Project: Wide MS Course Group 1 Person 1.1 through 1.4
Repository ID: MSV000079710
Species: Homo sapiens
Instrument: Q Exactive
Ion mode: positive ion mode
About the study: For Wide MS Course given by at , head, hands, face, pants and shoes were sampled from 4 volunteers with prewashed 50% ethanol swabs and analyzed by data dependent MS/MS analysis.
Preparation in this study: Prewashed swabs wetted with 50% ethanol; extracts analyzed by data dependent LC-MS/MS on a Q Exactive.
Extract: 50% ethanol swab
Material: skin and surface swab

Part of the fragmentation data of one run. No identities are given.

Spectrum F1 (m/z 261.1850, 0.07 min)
# tall (over 30%)
261.185
# medium (5 to 30%)
205.124, 149.025
# short (up to 5%)
94.114

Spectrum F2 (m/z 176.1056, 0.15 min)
# tall (over 30%)
176.106, 135.079, 134.071, 82.054
# medium (5 to 30%)
161.084, 136.085, 131.087, 121.102, 119.086, 108.070, 95.062, 94.054, 88.023, 83.062

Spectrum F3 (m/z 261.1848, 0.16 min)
# tall (over 30%)
261.184
# medium (5 to 30%)
205.124, 149.025, 99.045

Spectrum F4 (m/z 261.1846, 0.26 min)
# tall (over 30%)
261.184, 149.025
# medium (5 to 30%)
205.124, 197.834
# short (up to 5%)
142.961

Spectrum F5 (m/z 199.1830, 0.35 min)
# tall (over 30%)
199.180, 181.089, 169.050, 111.118, 100.076
# medium (5 to 30%)
141.056, 140.049, 139.077, 114.056, 107.087, 97.102, 95.087, 95.051, 83.087

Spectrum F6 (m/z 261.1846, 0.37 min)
# tall (over 30%)
261.185
# medium (5 to 30%)
149.025, 141.878, 116.054
# short (up to 5%)
181.124

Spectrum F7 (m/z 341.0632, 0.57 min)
# tall (over 30%)
166.086, 120.081
# medium (5 to 30%)
272.177, 167.090, 163.077, 156.079, 155.084, 129.104, 121.086, 116.072, 115.088, 110.073, 105.035, 84.046

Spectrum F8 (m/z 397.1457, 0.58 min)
# tall (over 30%)
397.147, 166.086, 120.081
# medium (5 to 30%)
251.084, 233.070, 231.999, 167.092, 156.079, 136.076, 121.086, 110.073
# short (up to 5%)
379.069, 182.082, 113.036

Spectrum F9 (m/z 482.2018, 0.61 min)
# tall (over 30%)
166.086, 120.081
# medium (5 to 30%)
167.090, 121.086, 106.051
# short (up to 5%)
183.115, 149.062, 131.051, 103.056

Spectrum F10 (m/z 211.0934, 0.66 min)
# tall (over 30%)
195.126, 167.073, 149.062, 133.088, 105.035, 89.061
# medium (5 to 30%)
189.010, 166.089, 153.091, 139.052, 121.041, 120.083, 109.067, 99.046

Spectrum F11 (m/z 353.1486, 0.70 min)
# tall (over 30%)
219.054, 191.059
# medium (5 to 30%)
307.142, 251.013, 237.064, 220.057, 209.070, 189.046, 133.019, 120.082
# short (up to 5%)
308.903, 192.065, 166.088, 135.000

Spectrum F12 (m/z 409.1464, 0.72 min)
# tall (over 30%)
167.070
# medium (5 to 30%)
284.210, 262.155, 227.116, 211.100, 168.075, 129.104, 120.082, 115.088, 86.098
# short (up to 5%)
229.110, 212.102, 166.088, 136.077

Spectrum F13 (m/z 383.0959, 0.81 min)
# tall (over 30%)
383.094, 252.072
# medium (5 to 30%)
252.049, 234.066, 221.045, 206.071, 185.045, 162.080, 136.063, 120.082
# short (up to 5%)
285.078, 253.079, 188.059, 166.088

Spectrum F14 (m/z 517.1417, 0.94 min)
# tall (over 30%)
389.094, 371.083, 345.121
# medium (5 to 30%)
390.106, 373.089, 372.087, 353.072, 346.124, 327.117, 265.006, 246.995, 221.033, 203.023, 125.098

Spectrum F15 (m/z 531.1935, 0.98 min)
# tall (over 30%)
389.094, 371.083
# medium (5 to 30%)
390.098, 373.082, 372.087, 353.072, 265.005, 246.995
# short (up to 5%)
391.100, 354.082, 266.013, 143.107, 125.097, 107.087

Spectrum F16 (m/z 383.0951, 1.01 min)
# tall (over 30%)
383.095
# medium (5 to 30%)
361.069, 265.005, 252.075, 246.995, 221.045, 187.031, 185.045, 143.108, 125.098
# short (up to 5%)
360.083, 343.056, 225.040, 120.082

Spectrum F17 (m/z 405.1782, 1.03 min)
# tall (over 30%)
245.070, 217.075, 199.067, 188.070
# medium (5 to 30%)
405.179, 359.180, 341.169, 263.084, 246.076, 227.095, 227.059, 205.098, 167.073, 146.062

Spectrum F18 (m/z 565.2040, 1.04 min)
# tall (over 30%)
205.097, 188.071
# medium (5 to 30%)
189.074, 146.060
# short (up to 5%)
422.992, 206.101, 170.062, 159.094, 147.065, 144.081, 132.082, 118.067

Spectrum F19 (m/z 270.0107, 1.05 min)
# tall (over 30%)
265.005, 246.994
# medium (5 to 30%)
266.008, 229.122, 229.082, 183.113, 118.086
# short (up to 5%)
270.010, 247.998, 239.148, 143.106, 125.097, 114.092, 84.046

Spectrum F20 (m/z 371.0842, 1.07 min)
# tall (over 30%)
371.083, 265.005
# medium (5 to 30%)
353.073, 246.995, 217.078, 133.088, 114.093, 97.030, 89.060
# short (up to 5%)
283.021, 266.011, 264.979, 127.040, 86.097

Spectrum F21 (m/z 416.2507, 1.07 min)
# tall (over 30%)
265.005, 215.094, 171.067, 151.097, 133.086, 107.072, 89.061
# medium (5 to 30%)
371.089, 246.999, 195.126, 188.073, 141.056, 114.093, 97.030

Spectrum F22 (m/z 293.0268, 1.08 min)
# tall (over 30%)
265.005, 246.994
# medium (5 to 30%)
288.021, 283.015, 266.008, 264.979, 136.076
# short (up to 5%)
270.975, 267.007, 264.966, 247.108, 182.084, 165.055, 84.045

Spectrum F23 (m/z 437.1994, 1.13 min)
# tall (over 30%)
437.199
# medium (5 to 30%)
360.079, 265.005, 209.997, 205.100, 188.071, 130.065
# short (up to 5%)
433.987, 342.067, 306.161, 266.014, 216.993, 149.025, 146.062

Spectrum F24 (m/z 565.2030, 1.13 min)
# tall (over 30%)
205.097, 188.071
# medium (5 to 30%)
206.101, 189.074, 146.060
# short (up to 5%)
188.047, 159.093, 147.065, 144.082, 118.066

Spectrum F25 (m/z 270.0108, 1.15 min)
# tall (over 30%)
265.005, 246.994
# medium (5 to 30%)
266.008, 114.092
# short (up to 5%)
270.011, 267.007, 247.998, 246.971, 243.058, 133.088, 110.073, 103.040, 99.045, 89.061

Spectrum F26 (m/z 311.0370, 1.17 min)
# tall (over 30%)
265.005, 246.994
# medium (5 to 30%)
288.026, 287.989, 270.015, 216.058, 182.084, 166.089, 165.057, 151.039, 136.076, 129.104, 120.082, 84.082

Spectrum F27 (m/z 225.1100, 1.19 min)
# tall (over 30%)
225.114, 114.093
# medium (5 to 30%)
207.142, 207.104, 151.078, 149.098, 123.082, 121.103, 113.061, 111.082, 109.066, 99.046, 95.087, 95.051

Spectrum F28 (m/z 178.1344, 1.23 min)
# tall (over 30%)
178.136
# medium (5 to 30%)
147.044, 119.049, 91.056
# short (up to 5%)
175.028, 174.985, 172.953, 161.060, 137.060, 133.067, 121.066, 120.054, 119.086, 95.087

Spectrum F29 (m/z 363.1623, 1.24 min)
# tall (over 30%)
363.162
# medium (5 to 30%)
303.141, 188.073
# short (up to 5%)
331.141, 304.148, 266.202, 167.073, 150.972, 149.025, 132.104, 123.046, 104.870, 102.093, 86.097

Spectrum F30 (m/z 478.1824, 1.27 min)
# tall (over 30%)
176.105, 159.076
# medium (5 to 30%)
303.092, 160.081, 151.040, 115.088, 113.073
# short (up to 5%)
411.222, 389.683, 315.734, 275.073, 177.108, 116.072, 109.952

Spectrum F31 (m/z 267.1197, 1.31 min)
# tall (over 30%)
245.010, 209.082, 123.082, 109.066, 99.046
# medium (5 to 30%)
249.151, 244.888, 209.016, 199.030, 166.088, 123.045, 120.082, 101.061, 95.087

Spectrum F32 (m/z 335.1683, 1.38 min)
# tall (over 30%)
335.167
# short (up to 5%)
230.869, 213.270, 183.900, 172.975, 135.142, 108.961, 99.045, 93.072, 86.097, 84.082

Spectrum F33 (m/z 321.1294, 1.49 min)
# tall (over 30%)
303.141
# medium (5 to 30%)
304.149, 280.180, 277.101, 241.146, 233.073, 207.056, 185.043, 165.092, 163.029, 120.082, 99.045, 89.061, 86.098

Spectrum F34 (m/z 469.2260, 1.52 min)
# tall (over 30%)
469.225
# medium (5 to 30%)
291.086, 139.039, 123.046
# short (up to 5%)
325.232, 292.094, 273.077, 169.051, 165.057, 147.045, 86.097, 82.100

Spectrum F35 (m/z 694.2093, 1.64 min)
# tall (over 30%)
139.039
# medium (5 to 30%)
591.163, 439.104, 421.092, 301.075, 299.055, 287.055, 283.060, 259.064, 245.048, 179.037, 163.041, 140.045, 123.046

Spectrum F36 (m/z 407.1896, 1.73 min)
# tall (over 30%)
407.188
# medium (5 to 30%)
347.167
# short (up to 5%)
375.161, 348.171, 304.092, 303.091, 227.089, 185.083, 151.039, 139.041, 137.061, 125.061, 124.041, 123.046

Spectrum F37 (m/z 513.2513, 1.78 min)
# tall (over 30%)
513.251
# short (up to 5%)
259.068, 229.158, 205.018, 185.081, 179.003, 139.041, 137.061, 123.045, 97.030, 86.097

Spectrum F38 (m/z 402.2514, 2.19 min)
# tall (over 30%)
321.172, 189.094, 147.047, 145.068, 95.016
# medium (5 to 30%)
322.174, 233.120, 191.073, 190.096, 146.069, 77.006
# short (up to 5%)
234.122, 165.058, 121.032

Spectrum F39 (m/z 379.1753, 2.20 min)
# tall (over 30%)
379.175
# medium (5 to 30%)
361.165
# short (up to 5%)
363.164, 362.167, 187.108

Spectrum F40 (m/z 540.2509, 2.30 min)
# tall (over 30%)
269.050, 243.035, 225.024, 199.009, 181.049, 172.993, 151.039, 147.047, 95.016
# medium (5 to 30%)
295.066, 249.061, 223.045, 191.073, 145.068

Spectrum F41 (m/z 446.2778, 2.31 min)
# tall (over 30%)
147.047, 145.068, 95.016
# medium (5 to 30%)
366.201, 365.199, 235.099, 233.120, 191.073, 189.094, 165.058, 148.049, 121.032, 77.006
# short (up to 5%)
190.096

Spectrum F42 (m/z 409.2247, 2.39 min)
# tall (over 30%)
147.047, 95.016, 77.006
# medium (5 to 30%)
191.073, 189.094, 165.058, 148.049, 145.068, 121.032
# short (up to 5%)
146.070, 119.016, 97.013, 96.015, 78.005

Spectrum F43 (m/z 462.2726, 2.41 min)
# tall (over 30%)
147.047, 95.016
# medium (5 to 30%)
409.225, 191.073, 189.094, 165.058, 148.049, 145.068, 121.032, 77.006
# short (up to 5%)
235.099, 192.076, 149.043, 146.070

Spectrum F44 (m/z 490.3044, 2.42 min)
# tall (over 30%)
147.047, 95.016
# medium (5 to 30%)
409.225, 235.099, 191.073, 189.094, 165.058, 148.049, 145.068, 121.032, 77.006
# short (up to 5%)
410.228, 216.123, 192.075

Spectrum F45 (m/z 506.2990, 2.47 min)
# tall (over 30%)
147.047, 95.016
# medium (5 to 30%)
235.099, 191.073, 189.094, 148.049, 145.068, 121.032, 77.006
# short (up to 5%)
453.251, 192.075, 165.058, 149.043, 89.060

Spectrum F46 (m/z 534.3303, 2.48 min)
# tall (over 30%)
147.047, 95.016
# medium (5 to 30%)
453.251, 235.099, 191.073, 189.094, 165.058, 148.049, 145.068, 121.032, 77.006
# short (up to 5%)
534.329, 454.254, 192.075

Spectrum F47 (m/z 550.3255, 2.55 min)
# tall (over 30%)
147.047, 95.016
# medium (5 to 30%)
235.099, 191.073, 189.094, 148.049, 145.068, 121.032, 77.006
# short (up to 5%)
497.278, 192.075, 165.058, 117.091, 89.060

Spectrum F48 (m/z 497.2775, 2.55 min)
# tall (over 30%)
147.047, 95.016, 77.006
# medium (5 to 30%)
191.073, 189.094, 181.049, 165.058, 148.049, 145.068, 121.032, 96.015
# short (up to 5%)
235.099, 119.016, 117.091

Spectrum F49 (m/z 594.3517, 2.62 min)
# tall (over 30%)
147.047, 95.016
# medium (5 to 30%)
235.099, 191.073, 189.094, 148.049, 145.068, 121.032, 77.006
# short (up to 5%)
541.303, 192.075, 165.058, 117.091, 89.060

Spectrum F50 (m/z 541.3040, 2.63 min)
# tall (over 30%)
147.047, 137.060, 95.016, 77.006
# medium (5 to 30%)
327.159, 295.132, 191.073, 189.094, 165.058, 163.075, 148.049, 145.068, 133.065, 121.032

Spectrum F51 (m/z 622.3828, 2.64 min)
# tall (over 30%)
191.073, 147.047, 95.016
# medium (5 to 30%)
622.383, 235.099, 189.094, 165.058, 148.049, 145.068, 121.032, 77.006
# short (up to 5%)
541.304, 192.075, 89.060

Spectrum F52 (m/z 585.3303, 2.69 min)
# tall (over 30%)
147.047, 95.016, 77.006
# medium (5 to 30%)
191.073, 189.094, 165.058, 148.049, 145.068, 121.032
# short (up to 5%)
235.099, 119.016, 117.091, 96.015, 89.060

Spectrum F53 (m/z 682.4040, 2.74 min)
# tall (over 30%)
147.047, 95.016
# medium (5 to 30%)
235.099, 191.073, 189.094, 165.058, 148.048, 145.068, 121.032, 89.060, 77.006
# short (up to 5%)
192.075, 117.091, 87.045

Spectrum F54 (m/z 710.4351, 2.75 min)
# tall (over 30%)
191.073, 147.047, 95.016
# medium (5 to 30%)
710.435, 235.099, 189.094, 165.058, 148.049, 145.068, 121.032, 89.060, 77.006
# short (up to 5%)
133.086, 117.091

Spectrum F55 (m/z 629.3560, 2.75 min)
# tall (over 30%)
147.047, 95.016
# medium (5 to 30%)
191.073, 189.094, 165.058, 148.049, 145.068, 121.032, 77.006
# short (up to 5%)
235.099, 119.016, 117.091, 96.015, 89.060

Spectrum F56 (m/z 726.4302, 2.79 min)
# tall (over 30%)
147.047, 95.016
# medium (5 to 30%)
235.099, 191.073, 189.094, 165.058, 148.049, 145.068, 121.032, 89.060, 77.006
# short (up to 5%)
192.076, 133.086, 117.091

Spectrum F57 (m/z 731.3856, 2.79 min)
# tall (over 30%)
731.385
# short (up to 5%)
715.376, 714.376, 713.374

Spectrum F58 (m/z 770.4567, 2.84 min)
# tall (over 30%)
147.047, 95.016
# medium (5 to 30%)
235.099, 191.073, 189.094, 165.058, 148.049, 145.068, 121.032, 89.060, 77.006
# short (up to 5%)
133.086, 117.091, 87.045

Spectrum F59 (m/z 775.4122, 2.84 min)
# tall (over 30%)
775.411
# short (up to 5%)
758.404, 757.399

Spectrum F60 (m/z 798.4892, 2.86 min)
# tall (over 30%)
147.047, 95.016
# medium (5 to 30%)
798.487, 235.099, 191.073, 189.094, 165.058, 148.050, 145.068, 121.032, 89.060, 77.006
# short (up to 5%)
133.086, 117.091
